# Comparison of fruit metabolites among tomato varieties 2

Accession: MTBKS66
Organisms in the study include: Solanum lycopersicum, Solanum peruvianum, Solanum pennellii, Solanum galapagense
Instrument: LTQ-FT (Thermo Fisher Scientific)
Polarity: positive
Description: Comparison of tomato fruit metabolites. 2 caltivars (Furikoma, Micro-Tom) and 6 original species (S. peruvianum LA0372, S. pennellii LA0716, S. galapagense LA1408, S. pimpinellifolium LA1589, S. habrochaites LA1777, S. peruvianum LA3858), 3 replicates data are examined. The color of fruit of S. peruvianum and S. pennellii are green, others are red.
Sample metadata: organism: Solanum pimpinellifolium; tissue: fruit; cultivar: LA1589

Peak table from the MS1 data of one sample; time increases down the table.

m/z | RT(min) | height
252.217 | 11.04 | 9.2e3
236.184 | 11.06 | 2.5e4
195.087 | 11.06 | 1.5e4
198.185 | 11.06 | 1.4e4
810.932 | 11.06 | 1.0e4
1139.645 | 11.06 | 7.5e3
223.108 | 11.09 | 4.6e4
812.416 | 11.09 | 1.0e4
380.037 | 11.09 | 4.4e3
182.081 | 11.15 | 7.6e4
404.154 | 11.15 | 1.6e4
308.091 | 11.15 | 1.0e4
307.083 | 11.18 | 5.3e4
294.264 | 11.18 | 2.0e4
266.232 | 11.18 | 1.9e4
376.028 | 11.18 | 8.0e3
287.221 | 11.18 | 4.4e3
540.610 | 11.21 | 1.9e4
613.157 | 11.21 | 1.4e4
173.128 | 11.24 | 6.2e4
357.129 | 11.24 | 1.9e4
469.353 | 11.24 | 1.8e4
176.055 | 11.24 | 1.0e4
325.112 | 11.24 | 8.7e3
223.108 | 11.30 | 6.5e4
410.111 | 11.30 | 2.4e4
307.149 | 11.30 | 1.1e4
1119.721 | 11.30 | 1.0e4
284.099 | 11.32 | 3.7e4
540.945 | 11.32 | 1.8e4
374.107 | 11.35 | 1.5e4
1103.696 | 11.41 | 1.7e4
609.258 | 11.41 | 1.4e4
380.300 | 11.44 | 3.5e4
132.102 | 11.44 | 2.6e4
324.128 | 11.44 | 1.9e4
818.908 | 11.44 | 1.7e4
195.087 | 11.44 | 1.6e4
223.107 | 11.50 | 8.4e4
284.098 | 11.56 | 8.5e4
810.875 | 11.56 | 1.2e4
324.207 | 11.59 | 1.1e4
448.181 | 11.59 | 6.6e3
171.076 | 11.61 | 3.3e4
610.294 | 11.61 | 6.0e3
319.149 | 11.64 | 7.7e4
245.076 | 11.64 | 3.9e4
309.997 | 11.64 | 1.2e4
370.152 | 11.64 | 1.1e4
380.031 | 11.67 | 8.2e4
205.082 | 11.67 | 2.5e4
382.029 | 11.67 | 1.1e4
249.206 | 11.70 | 2.9e4
818.912 | 11.70 | 1.4e4
394.316 | 11.70 | 1.1e4
391.284 | 11.70 | 9.0e3
375.103 | 11.73 | 3.5e4
142.097 | 11.73 | 9.9e3
563.218 | 11.75 | 6.9e4
132.102 | 11.78 | 5.7e4
464.158 | 11.78 | 1.3e4
506.196 | 11.81 | 6.5e4
307.149 | 11.81 | 4.7e4
319.143 | 11.83 | 3.3e4
378.027 | 11.83 | 1.8e4
132.102 | 11.83 | 1.5e4
612.206 | 11.86 | 1.7e4
810.372 | 11.86 | 1.3e4
609.257 | 11.89 | 1.8e4
453.170 | 11.91 | 6.9e4
307.185 | 11.91 | 1.9e4
610.210 | 11.91 | 1.4e4
284.102 | 11.91 | 1.0e4
338.253 | 11.94 | 3.0e4
643.232 | 12.02 | 3.5e4
465.172 | 12.02 | 3.3e4
182.082 | 12.05 | 6.3e4
506.195 | 12.05 | 5.6e4
223.109 | 12.05 | 5.1e4
1495.784 | 12.05 | 2.8e4
609.289 | 12.05 | 2.4e4
268.103 | 12.07 | 6.0e4
796.326 | 12.07 | 3.7e4
506.197 | 12.10 | 9.3e4
375.103 | 12.10 | 8.3e4
903.934 | 12.13 | 3.4e4
132.102 | 12.18 | 8.6e4
380.300 | 12.18 | 7.3e4
378.029 | 12.18 | 2.1e4
173.127 | 12.20 | 7.7e4
434.146 | 12.26 | 6.9e4
394.313 | 12.26 | 2.4e4
626.209 | 12.29 | 6.7e4
464.157 | 12.32 | 2.9e4
381.035 | 12.37 | 1.5e4
249.206 | 12.40 | 2.8e4
391.284 | 12.40 | 8.5e3
892.372 | 12.45 | 3.1e4
594.225 | 12.45 | 2.2e4
198.185 | 12.48 | 1.2e4
195.088 | 12.57 | 1.4e4
309.997 | 12.57 | 8.7e3
286.092 | 12.62 | 4.2e4
450.142 | 12.62 | 2.9e4
378.039 | 12.62 | 1.9e4
236.184 | 12.65 | 2.9e4
810.397 | 12.65 | 2.8e4
171.076 | 12.65 | 2.3e4
610.273 | 12.65 | 2.3e4
423.109 | 12.65 | 2.1e4
818.411 | 12.65 | 1.6e4
379.038 | 12.67 | 4.2e4
494.132 | 12.67 | 5.8e3
380.032 | 12.70 | 8.4e4
377.041 | 12.70 | 4.3e4
249.206 | 12.70 | 3.1e4
198.185 | 12.70 | 1.2e4
494.161 | 12.70 | 8.4e3
609.298 | 12.70 | 7.7e3
494.169 | 12.73 | 9.4e4
288.090 | 12.73 | 4.9e4
235.182 | 12.73 | 1.6e4
309.998 | 12.73 | 1.1e4
388.109 | 12.76 | 7.8e4
564.175 | 12.76 | 3.3e4
610.211 | 12.76 | 1.0e4
315.048 | 12.78 | 3.2e4
408.186 | 12.78 | 3.0e4
294.264 | 12.78 | 2.1e4
324.207 | 12.78 | 1.2e4
294.119 | 12.81 | 7.9e4
408.143 | 12.81 | 2.7e4
239.212 | 12.81 | 1.0e4
480.154 | 12.84 | 8.9e4
481.105 | 12.84 | 1.6e4
198.185 | 12.84 | 1.5e4
325.113 | 12.84 | 8.7e3
226.056 | 12.87 | 3.6e4
268.104 | 12.87 | 2.2e4
221.092 | 12.87 | 1.0e4
538.119 | 12.89 | 5.6e4
465.208 | 12.89 | 2.6e4
378.045 | 12.89 | 6.0e3
494.169 | 12.92 | 7.7e4
502.141 | 12.92 | 6.0e4
142.097 | 12.92 | 2.1e4
469.346 | 12.92 | 5.3e3
322.150 | 12.95 | 7.3e4
885.366 | 12.95 | 5.7e4
570.203 | 12.95 | 5.4e4
408.187 | 12.95 | 5.4e4
553.168 | 12.95 | 4.3e4
591.133 | 12.95 | 3.6e4
575.159 | 12.95 | 3.3e4
577.135 | 12.95 | 3.0e4
299.074 | 12.95 | 2.0e4
354.122 | 12.95 | 1.1e4
315.048 | 12.98 | 4.9e4
596.200 | 12.98 | 2.1e4
562.177 | 12.98 | 1.4e4
1147.084 | 12.98 | 1.4e4
294.115 | 12.98 | 1.0e4
636.206 | 13.01 | 1.6e4
1118.722 | 13.01 | 1.4e4
207.159 | 13.01 | 1.3e4
342.141 | 13.04 | 3.3e4
249.206 | 13.04 | 3.2e4
288.090 | 13.07 | 4.9e4
236.184 | 13.07 | 3.3e4
286.092 | 13.07 | 2.4e4
302.069 | 13.07 | 1.9e4
173.128 | 13.07 | 1.8e4
810.935 | 13.07 | 1.1e4
279.159 | 13.07 | 4.5e3
285.083 | 13.10 | 5.4e4
377.041 | 13.10 | 4.9e4
381.035 | 13.10 | 1.2e4
318.100 | 13.13 | 4.6e4
540.143 | 13.13 | 2.8e4
294.264 | 13.13 | 2.5e4
352.160 | 13.13 | 2.3e4
1123.676 | 13.13 | 1.0e4
143.118 | 13.13 | 1.0e4
474.244 | 13.13 | 8.1e3
469.354 | 13.15 | 1.9e4
195.088 | 13.15 | 1.6e4
667.220 | 13.15 | 8.4e3
610.211 | 13.15 | 7.4e3
226.057 | 13.18 | 3.3e4
388.109 | 13.18 | 2.7e4
648.206 | 13.18 | 1.8e4
1139.650 | 13.18 | 8.1e3
204.087 | 13.18 | 4.4e3
378.039 | 13.21 | 2.1e4
448.127 | 13.21 | 1.8e4
281.123 | 13.24 | 1.6e4
446.111 | 13.24 | 1.4e4
235.150 | 13.24 | 4.3e3
610.304 | 13.24 | 4.2e3
350.090 | 13.27 | 5.0e4
